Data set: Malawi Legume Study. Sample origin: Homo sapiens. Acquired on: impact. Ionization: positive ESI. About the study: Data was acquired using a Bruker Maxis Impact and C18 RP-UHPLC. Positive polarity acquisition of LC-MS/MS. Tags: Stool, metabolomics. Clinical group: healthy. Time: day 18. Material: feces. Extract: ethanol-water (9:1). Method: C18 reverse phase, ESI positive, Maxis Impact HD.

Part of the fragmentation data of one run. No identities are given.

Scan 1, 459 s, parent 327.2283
Ion m/z,height
327.2280,999
285.2702,39
283.2556,42
266.2586,110
249.2572,33
248.2453,35
247.2520,31
200.1945,33
135.1188,71
111.1160,31

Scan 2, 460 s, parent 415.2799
Ion m/z,height
415.2765,999
413.3080,80
413.2060,100
341.1579,69
327.2285,636
289.2965,89
233.1079,75
167.0260,67
120.0803,75
112.1183,80

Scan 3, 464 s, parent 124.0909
Ion m/z,height
116.9696,999
115.9646,839
84.0530,959

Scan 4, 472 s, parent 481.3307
Ion m/z,height
481.3273,317
479.3249,130
442.2595,68
340.2705,70
340.2314,198
339.2965,72
339.2327,999
339.1929,68
310.2882,72
179.0643,66

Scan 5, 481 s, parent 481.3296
Ion m/z,height
463.3850,96
442.2065,132
421.2990,125
410.3401,106
340.2367,132
339.9433,93
339.2310,999
321.1882,109
247.9128,109
140.0678,819

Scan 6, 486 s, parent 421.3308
Ion m/z,height
421.3266,999
383.3009,75
355.2541,98
322.1251,103
310.8350,68
226.9483,60
189.0054,60
183.1018,60
167.1813,73
123.0535,65

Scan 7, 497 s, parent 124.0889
Ion m/z,height
124.0869,999
116.9723,31
115.9652,31

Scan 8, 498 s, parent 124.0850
Ion m/z,height
124.0872,999
116.9710,18
115.9692,29
84.9446,24
84.0422,20
83.0556,31

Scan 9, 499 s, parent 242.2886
Ion m/z,height
208.8787,635
168.0128,999
160.0798,386
149.0537,795
127.0544,454

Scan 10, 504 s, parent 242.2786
Ion m/z,height
236.8755,749
227.8991,624
186.0656,749
139.9871,500
85.0994,999

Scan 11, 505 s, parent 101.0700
Ion m/z,height
101.0707,999
98.0065,219

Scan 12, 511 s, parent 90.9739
Ion m/z,height
89.0019,218
88.9855,159
88.0041,999

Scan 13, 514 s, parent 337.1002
Ion m/z,height
337.1048,999
335.2868,47
334.6876,47
331.2237,51
322.7252,47
187.1469,56
182.1093,42
149.0946,45
147.1152,53
147.0925,45

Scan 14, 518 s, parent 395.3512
Ion m/z,height
395.3481,999
350.0816,63
313.7068,78
236.0956,80
184.8861,80
173.1343,78
158.9612,97
148.9815,73
90.9752,151
80.9430,61

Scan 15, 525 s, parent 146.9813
Ion m/z,height
146.9805,75
133.9593,197
125.9603,54
124.9639,42
123.9651,999
122.9720,45
121.9723,129
104.9499,52

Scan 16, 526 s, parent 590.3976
Ion m/z,height
590.4043,965
588.5411,290
587.5499,999
576.5850,137
344.1807,112
343.1653,199
284.8172,118
282.2923,131
264.2668,271
101.0427,112

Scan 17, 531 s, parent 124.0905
Ion m/z,height
116.9700,999
115.9686,509
83.0579,646

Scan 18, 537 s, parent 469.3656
Ion m/z,height
469.3657,999
467.3171,218
467.2740,89
466.4390,137
402.7450,83
284.8149,236
270.3319,89
208.8978,101
184.8918,116
125.1339,83

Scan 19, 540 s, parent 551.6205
Ion m/z,height
548.4908,173
536.5008,167
535.4937,167
534.4873,999
298.3469,832
280.2622,268
262.2514,536
255.2301,201
184.8892,290
158.9620,391

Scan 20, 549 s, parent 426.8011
Ion m/z,height
425.2807,181
357.1834,135
226.9464,299
189.1296,169
177.0894,160
165.0915,999
149.0970,312
125.0560,148
96.0793,148
90.9740,438

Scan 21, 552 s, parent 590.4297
Ion m/z,height
588.8848,80
588.5521,479
587.5477,999
587.4482,76
533.4707,98
532.4731,549
226.9474,74
107.0838,76
82.9461,119
80.9475,184

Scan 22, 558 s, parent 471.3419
Ion m/z,height
471.3375,999
469.3623,109
468.3817,106
342.7645,72
336.9347,103
303.1198,106
302.8131,109
200.9495,128
175.0289,81
104.9914,403

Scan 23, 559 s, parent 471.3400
Ion m/z,height
471.3417,999
423.2007,70
347.1573,70
300.9673,68
296.9094,68
184.8922,64
147.1144,64
119.0061,89
105.9974,66
104.9938,302

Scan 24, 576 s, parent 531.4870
Ion m/z,height
531.4866,999
529.5527,21
529.3667,28
510.5226,54
228.9592,23
226.9516,233
200.9487,30
197.7664,18
158.9622,68
90.9760,79

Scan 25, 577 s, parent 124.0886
Ion m/z,height
124.0863,999
116.9717,18
107.0633,17
83.0482,7

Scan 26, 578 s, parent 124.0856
Ion m/z,height
124.0867,999
122.0568,6
107.0630,18
102.0412,7
83.0615,16

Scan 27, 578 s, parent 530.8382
Ion m/z,height
530.8441,82
509.5228,65
460.8592,50
336.9290,56
294.9320,60
244.1215,52
243.2505,56
226.9514,999
200.9397,52
158.9655,151

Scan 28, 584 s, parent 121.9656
Ion m/z,height
121.9668,999
98.9406,60

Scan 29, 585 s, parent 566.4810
Ion m/z,height
566.4874,241
564.6120,151
563.5100,513
546.5297,412
502.5202,127
282.2825,345
265.2725,141
264.2677,999
253.2831,97
158.9676,101

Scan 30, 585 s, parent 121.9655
Ion m/z,height
122.0984,122
121.9662,999
121.5386,52

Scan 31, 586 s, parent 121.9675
Ion m/z,height
121.9658,999
113.3088,129

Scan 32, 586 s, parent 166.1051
Ion m/z,height
124.0864,999
84.0449,76

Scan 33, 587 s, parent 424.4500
Ion m/z,height
424.4506,999
422.4414,68
333.1423,64
310.8332,68
293.1640,74
258.9028,66
216.9178,64
200.1992,110
135.0045,62
90.9803,164

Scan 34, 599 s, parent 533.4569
Ion m/z,height
533.4617,999
531.4907,168
531.4426,92
531.3740,168
493.7287,84
227.9557,89
226.9528,982
206.1751,82
158.9660,386
90.9751,247

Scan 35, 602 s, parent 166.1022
Ion m/z,height
149.9333,93
149.0789,107
126.0657,65
125.0713,109
124.0866,999
109.0717,49
85.0403,46
83.0592,44

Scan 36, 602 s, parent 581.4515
Ion m/z,height
581.4474,999
579.6672,253
578.6752,212
566.5540,157
328.2225,332
327.2278,358
299.1953,328
281.1529,145
255.9810,116
153.1276,119

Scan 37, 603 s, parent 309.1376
Ion m/z,height
309.1346,999
307.2191,95
307.1444,105
291.2301,73
265.0773,79
262.9687,89
249.1134,92
173.9824,73
107.9664,76
85.1007,105

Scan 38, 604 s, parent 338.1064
Ion m/z,height
338.1054,999
316.9819,152
290.1931,168
270.0781,168
196.0627,183
195.1384,145
135.0046,396
123.0422,160
121.1000,191
109.1071,259

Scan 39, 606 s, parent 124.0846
Ion m/z,height
124.0867,999
115.9458,7
107.0572,6
84.0837,5
84.0459,8
83.0608,13

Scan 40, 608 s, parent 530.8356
Ion m/z,height
495.7803,77
465.0730,61
438.8823,79
426.1809,70
397.0545,66
326.0347,66
245.9201,61
226.9526,999
158.9662,159
90.9762,372

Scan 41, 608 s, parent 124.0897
Ion m/z,height
124.0864,999
100.9487,6
83.0598,9
83.0442,7

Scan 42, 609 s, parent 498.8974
Ion m/z,height
457.2849,112
363.9581,89
362.9334,94
345.1293,99
294.9359,139
227.9543,84
226.9520,999
226.9163,94
158.9638,133
90.9761,348

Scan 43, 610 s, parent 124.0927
Ion m/z,height
108.0642,260
84.0560,168
83.0598,999

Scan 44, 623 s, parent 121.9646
Ion m/z,height
121.9650,999
114.6605,80

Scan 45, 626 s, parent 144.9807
Ion m/z,height
144.9818,254
131.9625,120
121.9658,999

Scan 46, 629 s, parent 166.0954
Ion m/z,height
166.0977,999
149.0790,94
148.0874,78
124.0844,644
124.0581,72
120.9652,104
80.9465,81
